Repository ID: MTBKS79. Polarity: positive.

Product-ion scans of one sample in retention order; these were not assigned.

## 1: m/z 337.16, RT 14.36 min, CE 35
m/z RA
158.04 1000
319.84 478
318.84 235
301.10 56
292.86 52
291.27 51
310.38 40
328.63 36
208.28 31
317.09 28
248.25 27
190.58 25
217.11 25
321.05 23
111.91 22
199.16 22
207.24 21
285.73 21
281.05 21
322.29 20

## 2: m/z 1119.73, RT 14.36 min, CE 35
m/z RA
987.48 1000
1052.97 898
799.36 845
989.80 799
1070.64 671
1101.48 309
929.48 290
887.41 165
557.46 161
581.37 147
626.31 137
876.78 77

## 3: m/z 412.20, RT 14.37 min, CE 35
m/z RA
191.11 1000
353.09 372

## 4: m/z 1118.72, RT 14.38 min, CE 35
m/z RA
1089.48 1000
794.16 625
1100.85 354
986.53 333
788.40 332
339.53 254
908.32 132
496.03 128

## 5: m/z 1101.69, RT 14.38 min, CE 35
m/z RA
665.29 1000
647.22 323
1083.64 264
485.28 182
1043.38 169
607.36 100
891.39 76
892.29 74
486.32 63
504.22 63
970.47 53
632.24 46
339.19 46
988.35 43
745.33 42
514.21 29
391.31 27
1073.55 21
536.38 21

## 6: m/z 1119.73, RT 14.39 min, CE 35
m/z RA
957.34 1000

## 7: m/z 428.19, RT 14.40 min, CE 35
m/z RA
207.11 1000
368.99 193

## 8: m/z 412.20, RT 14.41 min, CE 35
m/z RA
191.07 1000
353.04 366
147.15 22

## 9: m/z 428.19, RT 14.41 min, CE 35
m/z RA
207.09 1000
368.96 217
163.11 20

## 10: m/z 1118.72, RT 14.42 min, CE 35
m/z RA
1086.80 1000
668.25 342

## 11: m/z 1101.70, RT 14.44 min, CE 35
m/z RA
665.25 1000
647.32 305
1083.50 223
1043.40 201
485.27 173
607.26 125
486.21 86
339.15 65
892.30 53
970.44 52
891.35 52
504.22 52
632.23 43
391.21 38
988.40 31
859.44 24
357.18 21
598.01 21
536.09 20

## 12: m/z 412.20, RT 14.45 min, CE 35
m/z RA
191.11 1000
353.02 359

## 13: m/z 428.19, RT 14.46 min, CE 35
m/z RA
207.12 1000
368.98 188

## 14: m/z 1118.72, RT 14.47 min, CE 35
m/z RA
558.38 1000
822.01 908
629.09 593
1091.43 437

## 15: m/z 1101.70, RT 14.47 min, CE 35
m/z RA
665.26 1000
1083.59 301
647.31 241
1043.43 190
485.32 177
607.30 75
486.29 74
892.43 55
891.36 50
504.22 38
970.56 38
339.29 35
745.46 32
632.32 30
859.28 23
598.41 22
372.27 21

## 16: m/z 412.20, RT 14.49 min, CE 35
m/z RA
191.15 1000
353.08 358

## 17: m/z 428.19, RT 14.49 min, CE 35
m/z RA
207.06 1000
369.11 208

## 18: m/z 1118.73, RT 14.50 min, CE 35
m/z RA
668.29 1000

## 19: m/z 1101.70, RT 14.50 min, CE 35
m/z RA
665.21 1000
1083.56 258
647.33 247
485.28 174
1043.55 161
607.25 92
486.34 74
891.46 68
892.42 54
339.26 49
970.58 49
1073.65 39
391.28 38
745.22 36
988.39 35
598.32 33
536.24 33
632.27 31
504.33 29
514.17 25
834.37 22
357.25 21
874.60 21

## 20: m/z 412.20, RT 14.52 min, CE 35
m/z RA
191.14 1000
353.08 370

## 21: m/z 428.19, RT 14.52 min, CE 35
m/z RA
207.07 1000
368.97 192

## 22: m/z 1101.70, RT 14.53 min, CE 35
m/z RA
665.23 1000
647.30 329
1083.52 279
1043.48 191
485.28 182
486.28 105
607.25 104
891.30 92
892.36 74
504.33 60
970.41 57
339.27 52
598.26 45
632.31 44
834.31 32
988.26 31
514.33 31
833.37 28
1073.60 23
372.30 23
356.95 23
859.38 22
536.33 22

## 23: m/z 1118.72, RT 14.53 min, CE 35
m/z RA
810.90 1000
970.57 175
1100.82 61

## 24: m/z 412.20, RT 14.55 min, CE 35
m/z RA
191.08 1000
353.12 375
147.05 20

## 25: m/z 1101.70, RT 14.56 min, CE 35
m/z RA
665.26 1000
1083.63 331
647.28 285
1043.48 227
485.30 163
607.33 112
891.36 95
486.21 81
339.24 77
892.45 66
970.46 65
988.37 61
632.35 44
834.27 36
598.35 35
1073.55 35
504.36 31
745.12 30
391.25 24
514.30 24
357.23 21
619.42 21
536.35 21

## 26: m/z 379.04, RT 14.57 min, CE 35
m/z RA
310.97 1000
310.01 307

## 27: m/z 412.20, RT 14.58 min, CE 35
m/z RA
191.12 1000
353.02 385

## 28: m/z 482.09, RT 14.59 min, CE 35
m/z RA
464.40 1000
465.23 679
320.35 578
384.84 397
319.75 358
253.31 327
235.15 314
378.27 189
259.18 160
454.09 113
368.30 103
316.97 101
228.25 87
366.85 77
223.13 76
254.43 71
301.32 67
451.20 59
230.47 58
183.29 57
415.83 57
437.34 51
353.29 48
275.47 47
446.38 47
405.62 44
172.66 44
337.21 40
427.75 39
263.17 35
335.15 34
396.59 34
277.24 33
302.14 32
463.31 32
359.53 30

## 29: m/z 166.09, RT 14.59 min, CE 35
m/z RA
120.13 1000
149.17 34

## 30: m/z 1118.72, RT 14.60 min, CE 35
m/z RA
1086.54 1000

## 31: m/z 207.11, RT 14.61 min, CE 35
m/z RA
151.18 1000
133.13 578
145.18 355
89.19 243
189.96 99
189.14 76
175.09 56
161.11 35
146.23 25
163.24 23
165.18 20
179.08 20

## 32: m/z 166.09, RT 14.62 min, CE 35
m/z RA
120.12 1000
149.08 51

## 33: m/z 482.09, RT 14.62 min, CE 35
m/z RA
320.24 1000
463.99 924
464.89 699
385.09 433
162.37 367
452.09 347
353.60 262
235.05 230
204.36 148
446.20 133
253.19 132
441.08 129
315.96 129
409.78 122
436.28 116
384.22 111
166.37 109
450.91 107
147.76 99
316.99 96
391.08 94
271.86 92
337.34 84
362.15 82
433.36 75
365.18 72
283.03 65
213.13 64
295.09 62
396.07 57
151.94 57
254.21 54
465.68 51
264.67 50
285.35 50
258.37 50

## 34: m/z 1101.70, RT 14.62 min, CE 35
m/z RA
665.28 1000
1083.62 242
647.30 209
1043.41 184
485.29 159
607.38 124
339.28 67
970.36 65
504.22 59
891.40 57
892.35 55
486.12 55
745.34 47
598.26 44
391.26 40
834.30 33
988.48 32
536.24 27
357.27 26
873.28 24
632.28 22
859.40 22

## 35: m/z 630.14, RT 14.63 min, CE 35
m/z RA
384.83 1000
400.32 716
611.39 541
428.13 533
323.09 489
555.09 482
415.45 478
465.08 475
450.17 460
467.86 362
549.64 331
511.05 289
241.26 258
480.38 213
522.95 201
302.26 131
223.06 126
310.71 119
327.02 115
422.43 108
612.49 94
410.39 81
583.96 67
387.90 44
283.27 40

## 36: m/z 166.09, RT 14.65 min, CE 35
m/z RA
120.11 1000
149.17 45

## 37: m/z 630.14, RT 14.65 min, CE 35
m/z RA
385.00 1000
465.10 537
468.14 326
611.30 228
223.26 211
387.79 185
593.76 164
428.08 139
549.56 133
452.74 128
548.66 125
410.21 100
433.52 95
272.85 90
530.12 85
612.38 67
539.34 65
265.15 65
376.20 62
381.59 59
329.39 55
599.46 54
326.27 52
349.21 39
458.23 37
283.34 26
507.36 26
604.71 26
382.25 23

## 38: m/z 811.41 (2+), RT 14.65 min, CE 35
m/z RA
736.95 1000
680.17 589
736.29 502
788.18 221
1165.51 182
722.65 168
666.13 160
1164.49 155
793.64 144
680.99 139
788.93 111
1066.57 84
1065.48 81
1221.59 73
1222.58 72
728.12 72
723.45 62
737.86 57
801.74 55
1166.64 47
671.47 39
666.93 37
794.67 36
308.30 36
792.65 32
995.44 31
994.37 29
1223.46 28
456.12 27
538.27 27
802.38 24
1067.57 22

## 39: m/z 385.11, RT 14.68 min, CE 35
m/z RA
223.02 1000
367.04 102
146.09 87
352.11 43

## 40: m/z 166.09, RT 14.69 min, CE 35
m/z RA
120.09 1000
149.09 46
